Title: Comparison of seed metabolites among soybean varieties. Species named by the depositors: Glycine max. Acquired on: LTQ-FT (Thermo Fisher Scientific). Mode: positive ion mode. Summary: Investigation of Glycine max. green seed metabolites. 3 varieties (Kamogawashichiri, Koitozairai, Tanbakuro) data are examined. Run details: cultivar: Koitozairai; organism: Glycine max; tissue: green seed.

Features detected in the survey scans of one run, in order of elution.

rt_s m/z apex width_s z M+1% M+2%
2832 1101.786 2.3e3 62 1 80 -
2832 1133.794 1.7e3 45 - - -
2832 377.044 1.0e3 13 - - -
2835 1147.761 1.4e3 19 - - -
2835 599.409 1.3e3 19 - - -
2835 1123.788 9.2e2 33 - - -
2835 1119.554 7.6e2 44 - - -
2838 235.177 3.1e3 103 - - -
2838 958.647 1.4e3 38 - - -
2838 810.461 1.1e3 114 - - -
2838 376.054 1.0e3 121 - - -
2840 541.282 1.5e3 61 - - -
2840 686.450 1.4e3 16 - - -
2843 376.019 2.7e3 19 - - -
2843 742.527 1.8e3 57 - - -
2843 810.327 9.8e2 13 - - -
2843 117.589 9.3e2 19 - - -
2843 1102.835 7.3e2 29 - - -
2843 379.046 7.3e2 21 - - -
2846 389.260 1.3e3 49 - - -
2846 1124.785 1.2e3 70 - - -
2846 1141.708 7.5e2 18 - - -
2848 1494.670 1.5e3 13 - - -
2848 632.393 1.3e3 31 - - -
2848 633.395 1.0e3 18 - - -
2848 1101.872 9.4e2 32 - - -
2851 304.641 1.3e3 86 - - -
2851 188.016 1.2e3 48 - - -
2851 559.353 1.0e3 38 - - -
2851 727.455 1.0e3 33 - - -
2851 1101.500 9.6e2 13 - - -
2851 871.497 8.6e2 26 - - -
2851 609.320 8.2e2 26 - - -
2853 392.287 3.0e3 26 - - -
2853 391.296 2.2e3 41 - - -
2853 195.639 1.4e3 36 - - -
2853 741.567 1.2e3 131 - - -
2853 379.031 9.3e2 57 - - -
2853 235.196 8.4e2 29 - - -
2856 378.030 1.8e3 23 - - -
2856 741.490 1.6e3 88 - - -
2856 392.277 1.1e3 49 - - -
2858 999.559 1.4e3 41 - - -
2858 762.529 1.3e3 21 - - -
2858 741.470 8.9e2 33 - - -
2861 391.291 3.3e3 38 - - -
2861 391.263 1.9e3 26 - - -
2861 872.527 8.1e2 39 - - -
2861 685.445 7.8e2 15 - - -
2864 235.173 2.1e3 49 - - -
2864 1133.656 1.3e3 178 - - -
2864 1101.638 1.2e3 18 - - -
2864 611.288 1.2e3 49 - - -
2864 379.030 1.0e3 28 - - -
2864 609.268 1.0e3 18 - - -
2864 1132.662 9.7e2 23 - - -
2864 117.589 7.4e2 23 - - -
2866 391.274 3.2e3 41 - - -
2866 741.549 2.1e3 80 1 41 -
2866 871.552 1.6e3 67 - - -
2866 195.641 1.4e3 38 - - -
2866 871.603 1.3e3 132 1 81 -
2866 1090.827 1.3e3 41 - - -
2866 1132.611 8.7e2 88 - - -
2869 742.530 3.2e3 97 - - -
2869 378.016 2.7e3 23 - - -
2869 391.269 1.9e3 51 - - -
2869 380.023 1.5e3 70 - - -
2869 1120.692 9.2e2 13 - - -
2869 745.524 8.5e2 30 - - -
2869 810.828 8.4e2 20 - - -
2871 377.043 2.4e3 28 - - -
2874 740.544 3.6e3 145 - - -
2874 1135.750 1.8e3 30 - - -
2874 740.583 1.4e3 60 - - -
2874 732.563 1.4e3 25 - - -
2874 378.049 1.0e3 67 - - -
2874 810.461 9.5e2 18 - - -
2876 378.016 2.6e3 15 - - -
2876 740.562 2.3e3 113 - - -
2876 1101.613 2.0e3 84 - - -
2876 1134.711 1.2e3 56 - - -
2876 609.229 1.1e3 266 - - -
2876 370.253 1.1e3 43 - - -
2876 236.181 8.7e2 20 - - -
2876 381.028 7.8e2 20 - - -
2879 569.827 1.3e3 95 - - -
2879 1123.786 1.3e3 15 - - -
2879 986.606 1.2e3 38 - - -
2879 1132.568 1.2e3 41 1 95 -
2879 1102.534 1.2e3 30 - - -
2879 699.595 1.0e3 30 - - -
2879 236.179 8.3e2 64 - - -
2879 188.013 8.0e2 18 - - -
2881 392.290 2.9e3 18 - - -
2881 728.523 1.6e3 23 - - -
2881 709.446 1.2e3 41 - - -
2884 1119.816 1.2e3 59 - - -
2884 609.243 8.6e2 39 - - -
2886 376.011 7.5e2 47 - - -
